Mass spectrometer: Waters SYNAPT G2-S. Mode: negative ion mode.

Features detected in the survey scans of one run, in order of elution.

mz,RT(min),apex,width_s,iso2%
276.948,4.28,2.6e2,28,-
146.938,4.28,2.5e2,9,-
512.876,4.28,2.3e2,11,-
236.869,4.28,2.2e2,10,-
576.827,4.28,2.2e2,14,-
408.853,4.28,2.0e2,15,-
812.800,4.28,2.0e2,5,-
744.813,4.28,1.9e2,13,-
580.841,4.30,5.0e2,12,-
254.925,4.30,4.2e2,15,-
570.882,4.30,2.7e2,6,-
460.876,4.30,2.4e2,8,-
654.796,4.30,2.2e2,9,-
136.934,4.30,1.5e2,9,-
602.862,4.31,4.7e2,60,-
444.888,4.31,3.2e2,7,-
206.897,4.31,3.0e2,16,-
496.881,4.31,2.7e2,7,-
360.972,4.31,2.0e2,4,-
594.834,4.31,1.8e2,9,-
896.789,4.31,1.6e2,7,-
340.870,4.33,3.1e2,20,-
410.858,4.33,2.8e2,28,-
344.935,4.33,1.9e2,8,-
770.776,4.33,1.7e2,11,-
161.893,4.33,1.3e2,11,-
195.912,4.35,4.4e2,45,-
388.912,4.35,4.3e2,13,-
332.877,4.35,3.0e2,13,-
488.893,4.35,3.0e2,27,-
576.860,4.35,2.9e2,31,-
597.777,4.35,2.2e2,28,-
742.779,4.35,1.8e2,9,-
784.809,4.35,1.8e2,13,-
233.924,4.35,1.3e2,8,-
397.858,4.36,4.3e2,9,-
702.779,4.36,2.9e2,16,-
385.873,4.36,2.5e2,7,-
684.810,4.36,2.4e2,7,-
520.871,4.36,2.4e2,9,-
